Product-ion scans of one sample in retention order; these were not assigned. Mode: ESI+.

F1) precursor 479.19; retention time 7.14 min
(93.070 5)
(95.085 11)
(105.070 6)
(107.086 12)
(109.065 10)
(119.086 10)
(121.065 5)
(121.101 11)
(123.081 14)
(128.107 5)
(143.086 5)
(145.101 5)
(149.097 5)
(153.055 5)
(157.101 10)
(173.097 5)
(175.113 5)
(177.092 12)
(179.106 5)
(215.108 5)
(223.149 5)
(225.129 5)
(227.143 5)
(337.144 5)
(369.133 5)
(383.147 5)
(383.189 5)
(397.202 5)
(401.159 6)
(415.212 11)
(435.198 13)
(443.212 6)
(447.161 11)
(447.349 10)
(461.176 11)
(479.193 100)

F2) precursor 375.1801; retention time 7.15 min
(107.086 8)
(109.065 7)
(119.086 8)
(157.101 11)
(171.117 7)
(173.096 9)
(183.117 9)
(195.117 8)
(197.132 7)
(199.112 8)
(201.092 7)
(209.097 7)
(209.133 10)
(211.112 8)
(223.148 7)
(241.123 10)
(251.143 9)
(255.138 9)
(265.159 10)
(269.153 16)
(279.138 8)
(283.132 9)
(283.168 9)
(287.164 7)
(293.153 8)
(297.148 10)
(311.163 17)
(315.124 8)
(315.160 13)
(329.137 8)
(329.175 24)
(339.159 10)
(343.120 8)
(357.170 27)
(357.208 11)
(375.180 100)

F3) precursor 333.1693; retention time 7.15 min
(107.086 12)
(109.065 10)
(119.086 12)
(131.086 10)
(133.101 11)
(145.101 13)
(157.102 16)
(159.117 11)
(161.096 11)
(171.117 18)
(173.096 13)
(185.133 15)
(187.112 11)
(199.113 15)
(199.149 10)
(213.128 14)
(227.107 12)
(227.144 24)
(229.123 12)
(241.123 10)
(241.160 14)
(245.152 15)
(255.137 15)
(259.133 10)
(259.169 14)
(269.154 27)
(273.113 12)
(273.149 19)
(287.129 15)
(287.164 36)
(297.149 19)
(297.185 12)
(315.122 12)
(315.159 45)
(315.193 19)
(333.170 100)

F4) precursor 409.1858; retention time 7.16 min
(107.086 38)
(119.086 48)
(123.081 36)
(133.101 44)
(159.081 42)
(159.117 42)
(171.117 42)
(173.096 35)
(173.133 37)
(185.097 34)
(187.112 55)
(201.091 43)
(203.107 34)
(211.112 44)
(215.107 48)
(229.122 43)
(243.138 47)
(253.122 35)
(257.116 34)
(257.154 41)
(267.138 41)
(271.133 53)
(285.149 60)
(289.144 36)
(299.128 54)
(303.159 40)
(313.143 75)
(317.140 34)
(327.159 42)
(331.155 74)
(345.171 86)
(359.148 51)
(363.182 38)
(373.165 62)
(377.159 46)
(391.175 100)

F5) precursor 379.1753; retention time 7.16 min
(107.086 17)
(119.086 17)
(131.086 17)
(133.101 20)
(145.102 17)
(157.102 21)
(163.076 17)
(171.117 19)
(173.097 18)
(187.112 19)
(203.106 20)
(213.128 22)
(227.107 17)
(231.139 18)
(241.123 30)
(243.138 17)
(245.117 20)
(255.138 29)
(259.133 21)
(269.154 18)
(273.149 28)
(283.133 21)
(287.128 20)
(287.163 19)
(297.149 23)
(301.143 46)
(315.159 43)
(319.155 30)
(333.170 34)
(343.154 36)
(343.191 18)
(347.150 17)
(361.126 18)
(361.165 52)
(361.202 17)
(379.175 100)

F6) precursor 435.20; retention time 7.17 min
(93.070 52)
(105.070 60)
(107.086 61)
(109.065 68)
(119.086 51)
(133.101 63)
(145.101 49)
(157.102 65)
(161.097 60)
(173.097 58)
(173.133 60)
(175.112 61)
(199.112 48)
(215.107 51)
(237.128 47)
(241.123 56)
(269.154 53)
(283.132 60)
(283.170 47)
(297.148 78)
(311.128 51)
(311.164 62)
(325.145 50)
(325.181 48)
(329.138 49)
(329.174 65)
(339.160 62)
(353.175 79)
(357.170 69)
(371.188 100)
(385.166 47)
(399.179 50)
(403.138 62)
(403.177 59)
(417.151 47)
(417.193 95)

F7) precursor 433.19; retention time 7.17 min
(93.070 5)
(107.086 9)
(121.101 5)
(133.101 6)
(135.081 6)
(145.101 8)
(147.117 5)
(157.101 6)
(159.117 5)
(163.075 5)
(171.117 6)
(173.096 6)
(183.117 5)
(199.112 5)
(209.133 5)
(215.107 6)
(229.123 5)
(255.138 5)
(267.138 5)
(281.154 5)
(295.133 6)
(309.147 6)
(323.163 5)
(327.161 6)
(351.159 5)
(355.155 7)
(369.169 6)
(369.207 6)
(373.164 6)
(387.180 8)
(397.163 5)
(397.204 5)
(401.159 9)
(415.167 12)
(415.223 9)
(433.189 100)

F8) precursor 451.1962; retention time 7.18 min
(83.050 50)
(107.086 61)
(109.065 61)
(121.101 61)
(133.102 74)
(143.085 50)
(147.081 52)
(157.102 53)
(161.096 53)
(163.075 56)
(175.076 55)
(175.112 56)
(187.112 50)
(197.097 50)
(199.112 58)
(217.123 58)
(227.108 49)
(241.122 54)
(253.122 66)
(271.134 63)
(295.132 53)
(295.169 57)
(299.128 50)
(309.148 53)
(313.143 65)
(327.159 51)
(341.175 55)
(355.152 50)
(359.186 53)
(373.165 69)
(387.180 58)
(405.193 51)
(419.170 57)
(433.177 100)
(433.229 61)
(447.347 68)

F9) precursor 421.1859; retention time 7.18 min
(95.086 10)
(121.101 11)
(133.101 9)
(145.101 10)
(157.102 11)
(161.096 12)
(171.117 10)
(187.112 9)
(209.133 9)
(211.112 9)
(215.107 11)
(217.087 9)
(227.107 10)
(237.128 9)
(241.122 9)
(255.138 13)
(269.153 11)
(283.133 13)
(297.149 13)
(301.143 10)
(311.128 10)
(311.164 13)
(315.158 12)
(325.143 15)
(329.175 12)
(343.156 16)
(357.170 17)
(357.208 10)
(371.150 9)
(375.180 15)
(385.162 16)
(385.204 10)
(389.160 16)
(403.172 23)
(403.214 11)
(421.185 100)

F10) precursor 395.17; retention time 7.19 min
(107.086 15)
(109.065 16)
(119.086 21)
(131.086 14)
(145.101 16)
(171.116 18)
(173.096 17)
(175.076 15)
(183.117 16)
(187.112 15)
(211.113 19)
(213.128 16)
(215.107 15)
(217.123 14)
(229.123 24)
(243.139 16)
(257.117 20)
(257.154 17)
(261.112 14)
(271.133 17)
(289.144 22)
(299.127 24)
(299.164 15)
(303.159 17)
(317.139 26)
(331.155 16)
(331.191 15)
(335.150 17)
(345.135 17)
(349.166 18)
(359.149 16)
(359.187 15)
(363.143 26)
(377.156 31)
(377.198 16)
(395.172 100)

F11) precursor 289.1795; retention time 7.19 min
(83.049 9)
(85.065 12)
(135.081 9)
(145.101 6)
(147.080 6)
(149.097 6)
(157.102 7)
(159.117 10)
(163.112 7)
(169.101 7)
(171.117 11)
(173.096 10)
(173.132 7)
(175.076 10)
(183.117 7)
(185.133 12)
(187.112 14)
(189.127 15)
(201.127 11)
(203.143 9)
(205.123 16)
(211.112 6)
(211.147 6)
(213.128 25)
(215.107 8)
(219.138 12)
(229.123 10)
(229.158 21)
(231.138 75)
(243.138 9)
(243.174 9)
(247.168 9)
(253.158 8)
(271.134 7)
(271.169 40)
(289.180 100)

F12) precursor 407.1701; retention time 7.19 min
(107.086 11)
(109.065 10)
(119.086 9)
(135.081 8)
(157.101 10)
(173.097 8)
(183.117 7)
(199.112 8)
(215.108 8)
(227.107 8)
(229.123 10)
(237.128 8)
(241.122 9)
(243.138 8)
(265.159 8)
(269.117 9)
(269.154 9)
(283.134 11)
(283.169 10)
(301.143 10)
(311.128 9)
(311.165 9)
(315.160 11)
(325.180 8)
(329.138 14)
(329.176 8)
(343.154 9)
(343.191 15)
(347.149 10)
(361.165 13)
(361.203 8)
(371.186 14)
(375.143 8)
(389.151 12)
(389.200 17)
(407.169 100)

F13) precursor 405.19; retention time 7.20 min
(83.049 11)
(109.065 11)
(121.102 12)
(157.101 11)
(171.117 14)
(185.133 12)
(203.107 13)
(209.133 11)
(213.128 11)
(225.128 16)
(229.123 10)
(241.122 12)
(253.123 10)
(255.137 11)
(267.138 10)
(271.133 11)
(281.153 17)
(285.113 10)
(285.149 12)
(295.168 14)
(299.164 18)
(309.148 12)
(313.143 12)
(323.163 13)
(327.159 20)
(341.176 24)
(345.172 13)
(359.148 11)
(359.186 18)
(359.225 11)
(361.164 14)
(369.169 16)
(369.208 11)
(373.127 12)
(387.182 34)
(405.191 100)

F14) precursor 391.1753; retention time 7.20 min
(107.086 6)
(119.086 7)
(143.086 5)
(149.024 100)
(157.101 7)
(159.081 5)
(167.034 10)
(171.117 7)
(183.118 7)
(189.091 6)
(211.112 6)
(225.127 5)
(239.108 7)
(239.144 6)
(243.139 5)
(253.123 8)
(257.153 5)
(267.138 7)
(271.133 9)
(281.154 6)
(285.149 11)
(299.164 7)
(309.148 5)
(309.185 5)
(313.143 11)
(313.180 6)
(327.159 12)
(327.196 7)
(331.154 9)
(345.171 13)
(355.153 9)
(355.192 9)
(359.149 9)
(373.164 17)
(373.203 9)
(391.174 63)

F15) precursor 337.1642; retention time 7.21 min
(107.086 23)
(119.086 30)
(121.101 20)
(133.101 27)
(145.102 25)
(157.101 22)
(159.117 31)
(161.097 25)
(171.117 30)
(173.097 22)
(173.133 24)
(175.112 23)
(185.096 23)
(185.132 26)
(189.091 22)
(189.128 24)
(199.112 24)
(203.106 26)
(213.128 26)
(217.087 19)
(217.123 31)
(231.103 23)
(231.138 29)
(235.133 31)
(245.117 26)
(245.154 34)
(259.132 35)
(273.149 52)
(277.141 31)
(287.128 19)
(291.159 45)
(301.143 26)
(301.179 25)
(305.138 22)
(319.153 100)
(337.164 96)

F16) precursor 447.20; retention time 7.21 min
(83.049 56)
(93.070 64)
(95.086 35)
(97.065 36)
(107.086 74)
(109.065 74)
(121.065 55)
(121.102 65)
(123.080 34)
(133.101 57)
(135.081 35)
(145.102 63)
(149.096 61)
(157.101 47)
(161.096 57)
(173.096 51)
(183.117 36)
(185.097 35)
(199.113 58)
(213.128 56)
(215.108 56)
(217.123 58)
(227.107 63)
(271.134 55)
(309.184 34)
(337.177 55)
(341.174 34)
(355.153 35)
(365.176 55)
(369.171 65)
(383.186 77)
(401.198 71)
(411.181 77)
(415.134 34)
(429.189 100)
(429.234 57)

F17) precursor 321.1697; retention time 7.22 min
(107.086 19)
(119.086 19)
(131.085 17)
(133.102 22)
(135.081 18)
(145.101 23)
(157.101 21)
(159.081 16)
(159.117 22)
(161.097 20)
(171.117 26)
(173.096 24)
(173.133 22)
(187.112 21)
(191.107 16)
(199.113 16)
(201.092 25)
(201.127 29)
(203.106 16)
(211.149 15)
(215.107 22)
(215.144 28)
(229.123 20)
(229.159 23)
(233.154 15)
(243.102 18)
(243.138 24)
(257.154 46)
(261.111 25)
(261.149 24)
(275.128 19)
(275.164 49)
(285.148 26)
(303.123 21)
(303.159 64)
(321.169 100)

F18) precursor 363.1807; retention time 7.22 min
(107.086 16)
(119.086 21)
(143.086 14)
(145.102 17)
(157.101 19)
(159.117 19)
(171.117 24)
(173.097 14)
(183.117 15)
(187.112 16)
(197.133 18)
(201.091 16)
(211.148 16)
(213.128 15)
(225.128 17)
(229.122 16)
(239.144 19)
(243.102 14)
(243.138 23)
(253.159 14)
(257.118 22)
(257.154 24)
(267.138 21)
(271.133 16)
(271.170 36)
(281.153 21)
(285.149 28)
(299.164 44)
(303.123 15)
(303.158 19)
(317.176 35)
(327.159 29)
(331.154 14)
(345.134 14)
(345.171 65)
(363.182 100)

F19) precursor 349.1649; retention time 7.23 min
(107.086 14)
(109.065 14)
(119.086 17)
(133.101 14)
(145.101 15)
(147.117 14)
(157.101 16)
(159.117 14)
(171.117 18)
(173.097 15)
(173.133 13)
(183.117 14)
(185.133 16)
(187.112 19)
(197.134 19)
(211.112 15)
(215.107 14)
(225.128 20)
(229.123 23)
(243.101 14)
(243.138 22)
(257.154 20)
(271.133 28)
(271.169 12)
(285.148 32)
(285.185 19)
(289.144 16)
(299.127 13)
(303.159 35)
(303.195 13)
(313.143 16)
(313.175 17)
(317.138 16)
(331.154 39)
(331.191 36)
(349.164 100)

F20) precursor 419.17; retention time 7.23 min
(93.070 5)
(107.086 7)
(109.065 5)
(119.086 5)
(123.081 5)
(133.101 7)
(147.081 5)
(157.102 5)
(171.117 5)
(177.091 5)
(201.091 6)
(213.128 6)
(215.108 5)
(229.124 5)
(239.143 6)
(241.123 5)
(253.123 6)
(267.138 7)
(281.118 6)
(281.154 7)
(295.169 6)
(299.164 6)
(309.149 6)
(327.158 5)
(327.197 6)
(341.138 5)
(341.176 8)
(355.154 5)
(355.191 9)
(359.188 6)
(373.166 7)
(383.187 7)
(387.143 7)
(401.158 9)
(401.201 15)
(419.168 100)

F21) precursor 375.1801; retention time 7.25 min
(105.070 7)
(107.086 7)
(109.065 7)
(119.086 11)
(145.102 7)
(157.102 8)
(159.081 9)
(161.096 8)
(171.117 8)
(173.096 9)
(185.096 9)
(187.112 8)
(195.117 7)
(197.097 7)
(199.113 7)
(209.133 8)
(223.112 7)
(225.128 7)
(227.107 7)
(241.123 9)
(255.139 9)
(269.118 7)
(269.153 13)
(283.168 9)
(293.153 8)
(297.149 13)
(311.164 12)
(315.122 8)
(315.159 8)
(329.175 18)
(339.159 11)
(339.196 7)
(357.132 8)
(357.170 29)
(357.207 8)
(375.180 100)

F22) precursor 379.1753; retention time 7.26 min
(107.086 17)
(121.101 17)
(123.081 16)
(145.101 18)
(157.102 19)
(161.096 17)
(171.117 22)
(173.096 18)
(183.117 17)
(185.097 15)
(185.133 15)
(187.112 17)
(199.112 17)
(213.128 24)
(217.123 16)
(227.142 18)
(241.123 27)
(245.117 15)
(255.138 26)
(259.132 24)
(269.154 23)
(273.149 26)
(283.133 20)
(287.128 20)
(287.164 18)
(297.147 16)
(301.143 37)
(315.159 37)
(319.155 19)
(329.139 16)
(333.170 27)
(343.154 26)
(347.149 26)
(361.165 62)
(361.202 17)
(379.175 100)

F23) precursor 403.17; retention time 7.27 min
(83.049 5)
(95.085 5)
(107.086 7)
(121.101 5)
(133.101 8)
(157.101 7)
(163.076 3)
(169.101 5)
(171.117 7)
(173.096 5)
(175.075 6)
(189.091 6)
(195.117 4)
(197.133 5)
(211.112 3)
(221.134 5)
(229.124 5)
(253.123 5)
(255.138 5)
(269.153 7)
(293.155 3)
(297.148 8)
(311.164 5)
(325.143 6)
(325.180 6)
(339.160 6)
(339.196 3)
(343.156 7)
(357.169 8)
(357.209 6)
(367.154 6)
(367.191 6)
(371.149 9)
(385.161 11)
(385.208 10)
(403.174 100)

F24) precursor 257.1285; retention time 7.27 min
(95.086 6)
(109.065 3)
(119.086 3)
(133.101 6)
(143.086 3)
(157.102 6)
(165.091 3)
(169.088 3)
(169.101 3)
(173.096 3)
(175.090 9)
(179.107 7)
(183.117 5)
(184.111 4)
(197.082 5)
(197.097 5)
(197.133 5)
(200.094 13)
(201.139 6)
(207.101 3)
(211.111 3)
(211.149 9)
(212.107 20)
(212.202 3)
(213.066 7)
(214.108 4)
(215.108 3)
(225.078 3)
(228.089 43)
(229.099 38)
(229.134 57)
(239.122 3)
(240.103 7)
(241.097 8)
(242.105 57)
(257.130 100)

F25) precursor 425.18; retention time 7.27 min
(105.070 61)
(107.086 84)
(109.065 62)
(119.086 68)
(121.065 62)
(123.081 85)
(133.102 63)
(135.080 58)
(145.101 63)
(149.096 85)
(153.055 56)
(157.101 72)
(161.096 59)
(171.117 59)
(173.096 72)
(185.097 67)
(199.112 84)
(201.128 62)
(213.091 55)
(215.107 67)
(227.107 59)
(241.123 60)
(245.117 83)
(255.102 69)
(255.137 59)
(269.153 59)
(287.127 83)
(301.143 56)
(315.123 91)
(315.158 59)
(329.139 92)
(343.191 56)
(347.150 87)
(375.144 100)
(389.160 64)
(393.152 77)

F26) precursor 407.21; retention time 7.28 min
(81.070 51)
(119.086 69)
(121.101 50)
(157.101 44)
(159.117 46)
(173.096 60)
(183.117 54)
(185.096 50)
(213.127 49)
(227.108 67)
(229.123 54)
(241.123 78)
(255.138 44)
(269.120 62)
(269.153 52)
(283.133 70)
(283.168 53)
(287.127 47)
(297.148 50)
(301.143 66)
(301.180 44)
(311.128 57)
(315.159 52)
(325.180 58)
(329.138 76)
(329.175 54)
(343.154 73)
(343.192 70)
(347.148 70)
(361.164 64)
(361.203 47)
(371.186 93)
(375.140 82)
(389.153 95)
(389.203 86)
(407.207 100)

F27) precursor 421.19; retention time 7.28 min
(105.070 10)
(107.086 13)
(119.086 11)
(123.081 9)
(135.081 8)
(149.097 9)
(157.101 8)
(159.117 11)
(161.096 10)
(173.097 9)
(185.096 9)
(199.112 11)
(241.123 16)
(255.138 9)
(265.123 12)
(269.117 8)
(269.154 10)
(283.134 11)
(283.170 10)
(297.149 11)
(315.159 11)
(325.144 13)
(325.181 10)
(329.139 9)
(329.175 12)
(339.197 9)
(343.154 17)
(357.168 14)
(357.207 12)
(361.167 12)
(371.149 10)
(375.181 10)
(385.160 13)
(389.164 15)
(403.172 20)
(421.185 100)

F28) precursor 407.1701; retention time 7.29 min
(107.086 11)
(109.065 10)
(119.085 9)
(121.101 9)
(145.101 8)
(147.080 8)
(157.101 8)
(159.117 10)
(171.117 10)
(199.111 9)
(201.127 8)
(203.106 9)
(225.127 9)
(227.108 10)
(229.124 10)
(241.124 11)
(255.137 13)
(269.116 13)
(283.132 13)
(283.168 11)
(287.126 13)
(297.148 8)
(301.142 11)
(311.126 8)
(311.163 10)
(325.179 10)
(329.137 14)
(343.153 11)
(343.190 16)
(347.185 8)
(361.163 10)
(371.186 14)
(375.141 12)
(389.154 17)
(389.204 17)
(407.167 100)

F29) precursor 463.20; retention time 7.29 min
(83.049 7)
(93.070 12)
(95.086 11)
(107.086 14)
(109.065 12)
(119.086 15)
(123.081 12)
(133.101 10)
(135.081 11)
(137.096 6)
(145.101 13)
(149.097 12)
(157.101 11)
(161.097 11)
(169.101 6)
(171.117 11)
(173.096 6)
(183.117 6)
(185.096 11)
(201.091 6)
(203.108 6)
(211.113 6)
(241.123 6)
(269.118 6)
(297.148 11)
(325.144 6)
(325.180 9)
(339.160 12)
(339.196 9)
(367.154 6)
(399.218 14)
(417.189 6)
(427.217 11)
(445.182 12)
(447.346 11)
(463.197 100)

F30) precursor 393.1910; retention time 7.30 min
(107.086 21)
(121.102 21)
(157.101 22)
(159.118 25)
(171.117 24)
(173.096 26)
(183.118 21)
(185.097 27)
(187.112 23)
(199.112 22)
(209.133 24)
(213.128 24)
(227.107 27)
(227.143 23)
(229.123 27)
(231.102 21)
(255.138 23)
(259.133 22)
(269.154 35)
(273.149 25)
(283.169 26)
(287.128 23)
(287.165 21)
(297.148 25)
(301.144 26)
(311.164 26)
(315.123 21)
(315.159 38)
(329.175 48)
(333.170 27)
(347.187 31)
(357.170 35)
(361.124 26)
(361.165 21)
(375.181 43)
(393.192 100)

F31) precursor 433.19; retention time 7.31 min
(105.070 6)
(107.086 9)
(109.065 7)
(109.102 5)
(119.086 7)
(121.065 5)
(123.081 5)
(133.101 6)
(135.080 5)
(145.102 6)
(157.102 3)
(161.096 5)
(171.117 6)
(175.076 5)
(183.117 6)
(185.096 6)
(189.091 5)
(195.117 3)
(213.128 6)
(253.122 6)
(281.154 6)
(285.148 5)
(309.148 6)
(323.163 6)
(327.160 7)
(341.175 6)
(351.196 3)
(355.154 6)
(369.171 7)
(383.148 3)
(397.162 5)
(397.204 5)
(401.159 7)
(415.167 10)
(415.221 9)
(433.189 100)

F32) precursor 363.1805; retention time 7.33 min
(107.086 19)
(119.086 17)
(135.081 16)
(145.102 19)
(157.102 17)
(159.117 18)
(169.101 15)
(171.117 20)
(173.096 17)
(183.117 19)
(185.096 16)
(185.132 16)
(187.112 19)
(197.133 18)
(199.112 18)
(201.091 16)
(211.113 18)
(211.148 17)
(215.107 20)
(225.128 18)
(229.123 16)
(239.144 17)
(243.139 22)
(257.154 26)
(267.138 16)
(271.169 27)
(281.153 19)
(285.148 32)
(299.164 48)
(303.122 15)
(303.159 24)
(317.175 41)
(327.158 31)
(331.154 18)
(345.170 59)
(363.180 100)

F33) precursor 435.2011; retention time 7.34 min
(95.049 12)
(105.070 12)
(107.086 22)
(109.065 17)
(119.086 12)
(121.101 13)
(125.060 13)
(131.086 13)
(133.102 18)
(143.086 15)
(145.101 13)
(157.102 16)
(159.117 14)
(171.118 15)
(173.097 13)
(183.117 13)
(225.128 12)
(227.107 12)
(241.122 13)
(255.139 12)
(271.134 13)
(283.132 13)
(283.169 13)
(297.149 19)
(311.164 17)
(315.158 12)
(325.180 15)
(339.160 17)
(353.175 14)
(357.171 21)
(371.186 21)
(375.143 14)
(399.180 20)
(403.136 15)
(417.192 22)
(435.206 100)

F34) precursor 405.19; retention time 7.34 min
(107.086 10)
(109.065 10)
(119.086 11)
(121.101 10)
(133.101 11)
(137.060 10)
(145.101 18)
(149.096 11)
(157.101 12)
(161.096 10)
(165.091 10)
(171.117 13)
(173.096 11)
(187.112 11)
(199.111 11)
(209.132 11)
(225.128 10)
(239.107 10)
(253.122 10)
(267.138 14)
(271.134 10)
(281.153 12)
(285.148 10)
(299.164 15)
(323.164 12)
(327.159 17)
(341.176 27)
(345.172 10)
(355.154 11)
(359.186 24)
(369.170 16)
(373.127 11)
(373.169 17)
(387.143 13)
(387.182 27)
(405.191 100)

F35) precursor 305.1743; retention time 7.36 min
(109.065 4)
(135.081 4)
(143.085 4)
(145.101 3)
(149.096 6)
(157.102 4)
(159.117 5)
(161.097 4)
(171.117 6)
(173.096 100)
(173.130 4)
(183.118 3)
(185.097 4)
(185.133 4)
(187.112 6)
(191.107 8)
(195.102 5)
(199.112 5)
(199.149 4)
(201.128 8)
(205.122 4)
(213.129 4)
(217.123 4)
(227.108 4)
(227.144 8)
(229.123 5)
(241.160 4)
(245.118 4)
(245.154 31)
(247.133 4)
(259.136 4)
(259.169 8)
(269.154 5)
(287.128 4)
(287.164 13)
(305.175 25)

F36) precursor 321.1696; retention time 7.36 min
(95.086 17)
(107.086 21)
(119.086 19)
(121.101 19)
(133.102 20)
(145.101 23)
(147.117 16)
(157.102 20)
(159.117 27)
(161.096 17)
(171.117 29)
(173.097 26)
(173.132 30)
(175.112 21)
(187.112 26)
(187.148 19)
(197.132 20)
(201.092 21)
(201.128 21)
(203.107 15)
(215.108 28)
(215.144 25)
(229.123 24)
(229.159 18)
(243.101 24)
(243.138 38)
(257.154 47)
(261.114 23)
(261.147 27)
(275.128 17)
(275.164 42)
(285.149 27)
(303.123 18)
(303.159 72)
(303.196 20)
(321.170 100)

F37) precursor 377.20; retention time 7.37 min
(107.086 22)
(109.065 22)
(135.081 24)
(157.102 23)
(161.096 21)
(171.117 21)
(173.096 24)
(183.117 29)
(185.133 25)
(187.113 25)
(197.133 19)
(199.112 21)
(211.112 27)
(225.128 26)
(227.107 20)
(239.107 22)
(239.143 23)
(243.138 21)
(257.153 22)
(267.138 19)
(271.133 23)
(271.169 26)
(285.186 21)
(299.127 28)
(299.164 31)
(313.143 34)
(313.180 31)
(317.139 25)
(317.177 19)
(331.159 29)
(331.185 28)
(341.175 25)
(345.135 31)
(359.148 35)
(359.186 55)
(377.196 100)

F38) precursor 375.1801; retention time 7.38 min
(105.070 3)
(107.086 3)
(119.086 4)
(121.101 3)
(145.102 4)
(157.101 5)
(159.117 3)
(169.101 3)
(171.117 5)
(173.096 3)
(183.118 3)
(185.097 3)
(187.112 3)
(195.117 3)
(199.112 4)
(227.144 3)
(237.128 3)
(241.123 4)
(251.143 3)
(255.138 4)
(269.118 3)
(269.153 5)
(283.133 4)
(283.169 5)
(297.147 4)
(311.164 8)
(315.122 4)
(315.159 6)
(325.144 3)
(329.175 8)
(339.160 6)
(343.156 5)
(357.133 3)
(357.170 11)
(357.207 4)
(375.179 100)

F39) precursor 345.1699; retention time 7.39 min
(81.070 7)
(93.070 7)
(95.085 8)
(107.086 7)
(109.065 7)
(119.086 10)
(121.102 7)
(143.085 7)
(145.101 9)
(147.080 7)
(157.101 10)
(169.102 8)
(171.117 10)
(183.117 9)
(195.117 7)
(197.133 8)
(199.112 7)
(209.133 7)
(211.113 7)
(211.149 10)
(225.128 9)
(239.144 8)
(253.159 11)
(255.175 7)
(257.154 8)
(267.140 11)
(271.170 10)
(281.154 20)
(285.147 10)
(299.164 44)
(309.148 8)
(317.175 9)
(327.123 8)
(327.159 28)
(327.197 7)
(345.169 100)

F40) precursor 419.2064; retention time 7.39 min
(93.070 31)
(95.085 35)
(105.070 34)
(119.085 28)
(123.080 30)
(133.101 41)
(135.080 32)
(143.086 28)
(147.080 31)
(159.117 38)
(169.101 29)
(177.090 29)
(197.132 29)
(209.132 30)
(211.111 35)
(225.127 42)
(239.106 28)
(241.120 31)
(281.152 42)
(295.131 29)
(295.167 32)
(299.127 32)
(313.177 37)
(327.158 43)
(337.177 34)
(341.174 46)
(355.189 47)
(373.162 35)
(373.200 37)
(375.177 34)
(383.184 34)
(387.137 52)
(387.180 36)
(401.156 49)
(401.200 69)
(419.204 100)

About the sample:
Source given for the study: environmental samples
Acquired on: Q Exactive
Method: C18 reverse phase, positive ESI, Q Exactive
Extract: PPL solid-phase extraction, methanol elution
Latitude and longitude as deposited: 34.85 N, 121.53 W
Material: seawater dissolved organic matter
Data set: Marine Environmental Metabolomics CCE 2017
